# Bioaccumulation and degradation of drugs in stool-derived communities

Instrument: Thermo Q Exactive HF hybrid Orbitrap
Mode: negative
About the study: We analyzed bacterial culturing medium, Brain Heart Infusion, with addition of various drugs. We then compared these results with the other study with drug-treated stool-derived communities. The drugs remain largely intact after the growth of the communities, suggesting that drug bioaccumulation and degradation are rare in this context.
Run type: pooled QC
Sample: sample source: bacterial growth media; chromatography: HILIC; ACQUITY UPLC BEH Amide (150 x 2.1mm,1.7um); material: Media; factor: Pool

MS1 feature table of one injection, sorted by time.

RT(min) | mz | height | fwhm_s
0.34 | 144.923 | 1.2e6 | 5
0.34 | 299.919 | 8.9e5 | 1
0.34 | 187.941 | 8.3e5 | 1
0.34 | 160.841 | 5.3e5 | 1
0.34 | 232.931 | 4.0e5 | 2
0.34 | 163.897 | 3.9e5 | 1
0.34 | 362.876 | 3.9e5 | 1
0.34 | 129.936 | 3.7e5 | 3
0.34 | 265.851 | 2.9e5 | 1
0.34 | 218.929 | 2.9e5 | 1
0.34 | 150.941 | 2.6e5 | 1
0.34 | 116.920 | 2.6e5 | 3
0.34 | 146.965 | 2.4e5 | 1
0.34 | 229.937 | 2.2e5 | 1
0.34 | 207.931 | 2.0e5 | 2
0.34 | 221.903 | 1.9e5 | 2
0.34 | 221.842 | 1.7e5 | 1
0.34 | 145.923 | 1.5e5 | 4
0.34 | 119.907 | 1.5e5 | 1
0.34 | 192.928 | 1.4e5 | 3
0.34 | 233.930 | 1.3e5 | 2
0.34 | 257.035 | 4.6e5 | 2
0.34 | 231.033 | 3.4e5 | 2
0.34 | 282.959 | 3.1e5 | 3
0.34 | 240.911 | 3.0e5 | 3
0.34 | 228.070 | 1.5e5 | 4
0.34 | 215.032 | 1.3e5 | 3
0.35 | 402.843 | 9.0e5 | 2
0.35 | 203.002 | 6.6e5 | 2
0.35 | 408.834 | 6.0e5 | 2
0.35 | 258.916 | 3.4e5 | 3
0.35 | 135.970 | 2.6e5 | 3
0.35 | 140.985 | 1.7e5 | 3
0.35 | 180.973 | 1.6e5 | 4
0.35 | 336.859 | 1.5e5 | 4
0.35 | 410.831 | 1.4e5 | 2
0.36 | 180.899 | 2.7e5 | 3
0.37 | 220.147 | 3.0e5 | 2
0.37 | 180.030 | 2.9e5 | 4
0.37 | 250.145 | 1.4e5 | 2
0.38 | 61.987 | 9.9e5 | 3
0.38 | 233.154 | 3.2e5 | 3
0.38 | 365.216 | 3.1e5 | 2
0.38 | 567.392 | 2.5e5 | 2
0.38 | 423.385 | 2.0e5 | 2
0.39 | 339.291 | 7.5e5 | 2
0.39 | 239.129 | 6.8e5 | 2
0.39 | 381.338 | 3.9e5 | 2
0.39 | 381.211 | 2.9e5 | 2
0.39 | 297.244 | 1.4e6 | 2
0.39 | 543.047 | 1.2e6 | 2
0.39 | 403.307 | 1.1e6 | 3
0.39 | 547.017 | 7.1e5 | 2
0.39 | 325.239 | 5.2e5 | 2
0.39 | 395.274 | 4.8e5 | 2
0.39 | 255.038 | 4.4e5 | 2
0.39 | 179.056 | 3.5e5 | 5
0.39 | 353.270 | 2.9e5 | 2
0.39 | 131.045 | 2.4e5 | 7
0.39 | 498.229 | 1.3e5 | 2
0.40 | 327.064 | 1.4e6 | 2
0.40 | 283.119 | 1.1e6 | 2
0.40 | 283.192 | 8.6e5 | 2
0.40 | 291.088 | 8.5e5 | 2
0.40 | 339.109 | 8.0e5 | 2
0.40 | 203.107 | 7.0e5 | 2
0.40 | 299.259 | 6.9e5 | 2
0.40 | 365.246 | 6.8e5 | 2
0.40 | 311.223 | 6.5e5 | 2
0.40 | 76.774 | 6.4e5 | 2
0.40 | 299.114 | 6.0e5 | 2
0.40 | 405.080 | 5.5e5 | 2
0.40 | 118.050 | 4.8e5 | 19
0.40 | 329.061 | 4.6e5 | 2
0.40 | 269.212 | 4.3e5 | 2
0.40 | 387.115 | 4.2e5 | 6
0.40 | 104.034 | 3.7e5 | 9
0.40 | 397.332 | 3.0e5 | 1
0.40 | 196.007 | 2.5e5 | 2
0.40 | 467.375 | 1.9e5 | 2
0.41 | 213.149 | 1.1e6 | 2
0.41 | 109.028 | 1.0e6 | 3
0.41 | 241.144 | 1.0e6 | 2
0.41 | 313.238 | 8.6e5 | 2
0.41 | 239.092 | 6.4e5 | 2
0.41 | 329.234 | 6.0e5 | 2
0.41 | 383.281 | 5.8e5 | 1
0.41 | 327.254 | 5.3e5 | 2
0.41 | 369.301 | 5.3e5 | 1
0.41 | 309.171 | 5.1e5 | 2
0.41 | 255.160 | 4.8e5 | 2
0.41 | 359.171 | 4.6e5 | 2
0.41 | 403.198 | 4.3e5 | 2
0.41 | 343.176 | 4.2e5 | 2
0.41 | 419.192 | 4.2e5 | 2
0.41 | 285.171 | 4.1e5 | 2
0.41 | 327.218 | 3.2e5 | 2
0.41 | 325.202 | 2.9e5 | 2
0.41 | 391.161 | 2.9e5 | 3
0.41 | 275.114 | 2.8e5 | 2
0.41 | 411.348 | 2.5e5 | 2
0.41 | 461.240 | 2.4e5 | 2
0.41 | 313.202 | 2.4e5 | 2
0.41 | 419.229 | 2.4e5 | 2
0.41 | 447.224 | 2.3e5 | 2
0.41 | 417.213 | 2.1e5 | 3
0.41 | 435.188 | 2.0e5 | 2
0.41 | 407.193 | 2.0e5 | 3
0.41 | 417.177 | 1.9e5 | 3
0.41 | 387.166 | 1.9e5 | 3
0.41 | 357.192 | 1.7e5 | 3
0.41 | 383.244 | 1.6e5 | 2
0.41 | 415.234 | 1.5e5 | 2
0.41 | 351.009 | 1.4e5 | 5
0.41 | 385.187 | 1.3e5 | 2
0.42 | 141.001 | 1.3e6 | 1
0.42 | 215.092 | 1.3e6 | 2
0.42 | 172.040 | 1.1e6 | 2
0.42 | 393.060 | 1.1e6 | 2
0.42 | 180.066 | 1.0e6 | 2
0.42 | 243.124 | 8.7e5 | 2
0.42 | 127.039 | 8.4e5 | 2
0.42 | 317.124 | 8.3e5 | 2
0.42 | 271.192 | 7.5e5 | 2
0.42 | 257.139 | 7.4e5 | 2
0.42 | 293.176 | 6.6e5 | 2
0.42 | 227.129 | 6.6e5 | 2
0.42 | 315.145 | 6.4e5 | 2
0.42 | 99.044 | 6.3e5 | 2
0.42 | 135.044 | 6.3e5 | 1
0.42 | 341.233 | 6.3e5 | 2
0.42 | 271.119 | 5.9e5 | 2
0.42 | 361.151 | 5.8e5 | 3
0.42 | 241.108 | 5.7e5 | 2
0.42 | 214.087 | 5.6e5 | 1
0.42 | 171.102 | 5.5e5 | 2
0.42 | 155.071 | 5.4e5 | 2
0.42 | 241.010 | 5.1e5 | 2
0.42 | 299.150 | 5.0e5 | 2
0.42 | 285.134 | 5.0e5 | 2
0.42 | 184.134 | 4.6e5 | 2
0.42 | 169.086 | 4.6e5 | 2
0.42 | 287.187 | 4.4e5 | 1
0.42 | 227.092 | 4.4e5 | 2
0.42 | 273.017 | 4.3e5 | 4
0.42 | 255.026 | 4.3e5 | 2
0.42 | 301.129 | 4.2e5 | 2
0.42 | 367.232 | 4.2e5 | 2
0.42 | 303.145 | 3.9e5 | 2
0.42 | 166.087 | 3.7e5 | 1
0.42 | 259.001 | 3.6e5 | 4
0.42 | 198.150 | 3.6e5 | 1
0.42 | 329.161 | 3.5e5 | 2
0.42 | 255.124 | 3.5e5 | 2
0.42 | 289.166 | 3.2e5 | 1
0.42 | 301.166 | 3.2e5 | 2
0.42 | 283.155 | 3.2e5 | 2
0.42 | 331.176 | 2.9e5 | 2
0.42 | 347.171 | 2.9e5 | 2
0.42 | 335.135 | 2.9e5 | 2
0.42 | 433.208 | 2.9e5 | 2
0.42 | 357.155 | 2.9e5 | 2
0.42 | 111.044 | 2.9e5 | 2
0.42 | 211.134 | 2.9e5 | 2
0.42 | 287.114 | 2.8e5 | 4
0.42 | 375.166 | 2.8e5 | 3
0.42 | 225.113 | 2.8e5 | 2
0.42 | 271.155 | 2.7e5 | 2
0.42 | 363.167 | 2.6e5 | 2
0.42 | 373.187 | 2.6e5 | 2
0.42 | 245.139 | 2.6e5 | 2
0.42 | 313.166 | 2.5e5 | 2
0.42 | 347.135 | 2.4e5 | 2
0.42 | 387.203 | 2.4e5 | 3
0.42 | 291.008 | 2.4e5 | 4
0.42 | 315.182 | 2.4e5 | 2
0.42 | 287.150 | 2.4e5 | 2
0.42 | 305.023 | 2.3e5 | 4
0.42 | 321.018 | 2.3e5 | 2
0.42 | 297.134 | 2.2e5 | 2
0.42 | 389.182 | 2.2e5 | 3
0.42 | 287.033 | 2.2e5 | 4
0.42 | 373.151 | 2.2e5 | 3
0.42 | 237.035 | 2.2e5 | 2
0.42 | 319.039 | 2.2e5 | 3
0.42 | 301.012 | 2.1e5 | 4
0.42 | 323.014 | 2.1e5 | 5
0.42 | 341.270 | 2.0e5 | 2
0.42 | 226.995 | 2.0e5 | 5
0.42 | 333.018 | 2.0e5 | 2
0.42 | 415.198 | 1.9e5 | 3
0.42 | 371.171 | 1.8e5 | 2
0.42 | 269.103 | 1.8e5 | 3
0.42 | 271.021 | 1.8e5 | 18
0.42 | 359.135 | 1.7e5 | 2
0.42 | 185.118 | 1.7e5 | 2
0.42 | 303.027 | 1.6e5 | 5
0.42 | 211.097 | 1.6e5 | 2
0.42 | 365.024 | 1.6e5 | 4
0.42 | 299.016 | 1.6e5 | 4
0.42 | 401.182 | 1.5e5 | 3
0.42 | 333.120 | 1.4e5 | 7
0.42 | 435.224 | 1.4e5 | 2
0.42 | 152.996 | 1.4e5 | 24
0.42 | 387.026 | 1.3e5 | 11
0.42 | 204.066 | 1.4e6 | 2
0.42 | 150.055 | 1.4e6 | 2
0.42 | 149.024 | 1.3e6 | 2
0.42 | 199.097 | 1.2e6 | 2
0.42 | 273.135 | 1.1e6 | 2
0.42 | 123.008 | 1.1e6 | 4
0.42 | 257.103 | 8.8e5 | 2
0.42 | 259.119 | 8.8e5 | 2
0.42 | 164.035 | 8.7e5 | 2
0.42 | 243.160 | 8.4e5 | 2
0.42 | 223.020 | 8.3e5 | 2
0.42 | 459.280 | 8.3e5 | 2
0.42 | 289.129 | 8.1e5 | 2
0.42 | 181.050 | 8.0e5 | 2
0.42 | 285.207 | 7.5e5 | 2
0.42 | 317.161 | 6.7e5 | 2
0.42 | 176.997 | 6.6e5 | 2
0.42 | 277.184 | 6.4e5 | 2
0.42 | 209.004 | 6.4e5 | 2
0.42 | 299.187 | 6.2e5 | 2
0.42 | 255.087 | 6.1e5 | 2
0.42 | 291.200 | 5.8e5 | 2
0.42 | 215.038 | 5.5e5 | 2
0.42 | 214.108 | 4.9e5 | 1
0.42 | 224.935 | 4.7e5 | 2
0.42 | 428.186 | 4.7e5 | 2
0.42 | 257.176 | 4.5e5 | 2
0.42 | 303.109 | 4.4e5 | 2
0.42 | 333.156 | 4.3e5 | 2
0.42 | 331.140 | 4.3e5 | 2
0.42 | 205.029 | 4.2e5 | 3
0.42 | 173.093 | 4.1e5 | 1
0.42 | 128.996 | 4.1e5 | 2
0.42 | 269.139 | 4.0e5 | 2
0.42 | 276.124 | 3.9e5 | 2
0.42 | 213.113 | 3.9e5 | 2
0.42 | 243.087 | 3.8e5 | 2
0.42 | 92.995 | 3.8e5 | 2
0.42 | 179.034 | 3.4e5 | 2
0.42 | 305.216 | 3.2e5 | 2
0.42 | 363.203 | 2.8e5 | 2
0.42 | 391.198 | 2.7e5 | 3
0.42 | 247.119 | 2.7e5 | 2
0.42 | 239.015 | 2.7e5 | 2
0.42 | 375.203 | 2.6e5 | 2
0.42 | 311.169 | 2.6e5 | 3
0.42 | 319.140 | 2.5e5 | 2
0.42 | 259.155 | 2.4e5 | 2
0.42 | 207.008 | 2.1e5 | 3
0.42 | 262.145 | 2.0e5 | 1
0.42 | 173.023 | 2.0e5 | 2
0.42 | 315.027 | 2.0e5 | 3
0.42 | 321.156 | 2.0e5 | 3
0.42 | 145.007 | 1.9e5 | 3
0.42 | 257.005 | 1.8e5 | 3
0.42 | 349.013 | 1.8e5 | 3
0.42 | 221.024 | 1.8e5 | 2
0.42 | 317.197 | 1.7e5 | 2
0.42 | 267.010 | 1.7e5 | 5
0.42 | 313.032 | 1.6e5 | 4
0.42 | 269.006 | 1.5e5 | 7
0.42 | 281.025 | 1.5e5 | 5
0.42 | 377.182 | 1.5e5 | 3
0.42 | 175.002 | 1.5e5 | 2
0.42 | 219.008 | 1.5e5 | 3
0.42 | 283.021 | 1.4e5 | 5
0.42 | 171.007 | 1.3e5 | 4
0.43 | 229.098 | 1.3e6 | 3
0.43 | 144.991 | 1.0e6 | 2
0.43 | 79.956 | 8.4e5 | 2
0.43 | 186.040 | 8.4e5 | 2
0.43 | 174.055 | 7.3e5 | 2
0.43 | 191.019 | 7.1e5 | 2
0.43 | 135.970 | 6.7e5 | 2
0.43 | 235.926 | 6.7e5 | 2
0.43 | 153.022 | 6.6e5 | 2
0.43 | 226.018 | 6.5e5 | 2
0.43 | 217.017 | 6.0e5 | 2
0.43 | 249.153 | 5.7e5 | 2
0.43 | 172.991 | 5.5e5 | 2
0.43 | 201.022 | 4.3e5 | 2
0.43 | 153.019 | 4.0e5 | 3
0.43 | 249.985 | 4.0e5 | 2
0.43 | 354.240 | 2.7e5 | 2
0.43 | 144.943 | 2.6e5 | 6
0.43 | 230.013 | 2.4e5 | 1
0.43 | 188.002 | 2.3e5 | 2
0.43 | 325.185 | 2.2e5 | 2
0.43 | 239.997 | 2.0e5 | 2
0.43 | 236.999 | 2.0e5 | 2
0.43 | 331.022 | 1.7e5 | 3
0.43 | 128.959 | 1.4e5 | 7
0.44 | 102.948 | 5.0e5 | 12
0.44 | 336.859 | 3.3e5 | 2
0.44 | 165.019 | 3.0e5 | 3
0.44 | 252.948 | 1.9e5 | 2
0.44 | 212.002 | 1.5e5 | 2
0.44 | 175.061 | 6.6e5 | 3
0.44 | 128.948 | 6.6e5 | 2
0.44 | 213.070 | 6.5e5 | 4
0.44 | 358.150 | 3.6e5 | 2
0.44 | 372.114 | 2.0e5 | 4
0.44 | 167.046 | 1.9e5 | 3
0.44 | 399.132 | 1.8e5 | 3
0.44 | 362.876 | 1.7e5 | 4
0.44 | 189.931 | 1.3e5 | 3
0.45 | 181.098 | 1.3e6 | 6
0.45 | 307.153 | 7.5e5 | 2
0.45 | 173.926 | 6.0e5 | 3
0.45 | 280.133 | 3.7e5 | 2
0.45 | 187.860 | 3.6e5 | 3
0.45 | 99.925 | 2.5e5 | 4
0.45 | 189.858 | 2.2e5 | 3
0.45 | 129.936 | 2.1e5 | 2
0.45 | 137.035 | 1.6e5 | 12
0.45 | 277.062 | 1.5e5 | 2
0.45 | 248.922 | 1.4e5 | 3
0.46 | 94.994 | 1.0e6 | 5
0.46 | 130.943 | 9.3e5 | 3
0.46 | 257.819 | 5.6e5 | 3
0.46 | 255.822 | 5.3e5 | 3
0.46 | 242.013 | 4.7e5 | 3
0.46 | 129.019 | 4.1e5 | 3
0.46 | 328.119 | 3.8e5 | 2
0.46 | 180.899 | 2.6e5 | 3
0.46 | 197.808 | 2.2e5 | 3
0.46 | 164.836 | 2.1e5 | 4
0.46 | 225.061 | 2.1e5 | 9
0.46 | 128.959 | 1.9e5 | 4
0.46 | 199.108 | 1.7e5 | 5
0.46 | 204.027 | 1.6e5 | 2
0.46 | 119.946 | 1.5e5 | 2
0.46 | 136.909 | 1.3e5 | 4
0.46 | 162.838 | 5.9e5 | 6
0.46 | 160.841 | 5.7e5 | 6
0.46 | 198.149 | 3.0e5 | 2
0.46 | 232.931 | 2.9e5 | 12
0.46 | 215.033 | 2.7e5 | 4
0.46 | 117.928 | 2.3e5 | 3
0.46 | 151.051 | 2.3e5 | 4
0.46 | 259.816 | 2.0e5 | 3
0.46 | 167.931 | 2.0e5 | 3
0.46 | 195.810 | 1.7e5 | 3
0.46 | 101.933 | 1.7e5 | 12
0.46 | 229.937 | 1.6e5 | 12
0.46 | 159.011 | 1.6e5 | 5
0.46 | 102.956 | 1.3e5 | 3
0.47 | 129.055 | 1.4e6 | 2
0.47 | 231.088 | 1.1e6 | 4
0.47 | 214.087 | 1.1e6 | 2
0.47 | 222.113 | 4.2e5 | 2
0.47 | 140.985 | 2.8e5 | 2
0.47 | 256.192 | 2.6e5 | 2
0.47 | 173.118 | 2.5e5 | 2
0.47 | 421.187 | 2.5e5 | 2
0.47 | 263.114 | 2.4e5 | 8
0.47 | 240.911 | 2.1e5 | 3
0.47 | 152.071 | 2.0e5 | 3
0.47 | 377.086 | 1.3e5 | 2
0.48 | 171.066 | 1.4e6 | 2
0.48 | 101.023 | 1.3e6 | 1
0.48 | 208.098 | 1.1e6 | 2
0.48 | 173.081 | 9.2e5 | 2
0.48 | 172.080 | 8.6e5 | 2
0.48 | 276.124 | 7.3e5 | 2
0.48 | 184.134 | 7.2e5 | 2
0.48 | 189.040 | 4.4e5 | 4
0.48 | 112.040 | 3.8e5 | 2
0.48 | 194.082 | 3.1e5 | 2
0.48 | 198.059 | 2.5e5 | 2
0.48 | 141.055 | 2.5e5 | 3
0.48 | 154.050 | 2.3e5 | 5
0.48 | 274.109 | 1.6e5 | 2
0.49 | 159.102 | 1.1e6 | 3
0.49 | 145.086 | 1.1e6 | 3
0.49 | 138.055 | 9.5e5 | 2
0.49 | 313.177 | 8.0e5 | 2
0.49 | 228.160 | 7.4e5 | 2
0.49 | 229.144 | 7.1e5 | 2
0.49 | 226.108 | 6.8e5 | 3
0.49 | 125.060 | 6.3e5 | 2
0.49 | 169.050 | 6.1e5 | 2
0.49 | 260.096 | 4.8e5 | 2
0.49 | 217.108 | 4.2e5 | 7
0.49 | 213.077 | 4.2e5 | 5
0.49 | 170.118 | 3.1e5 | 2
0.49 | 158.064 | 3.0e5 | 2
0.49 | 262.109 | 2.9e5 | 2
0.49 | 225.077 | 2.5e5 | 2
0.49 | 256.098 | 2.4e5 | 2
0.49 | 325.176 | 2.2e5 | 2
0.49 | 153.055 | 2.0e5 | 3
0.49 | 181.087 | 1.7e5 | 2
0.49 | 141.091 | 1.6e5 | 2
0.49 | 115.039 | 6.7e5 | 2
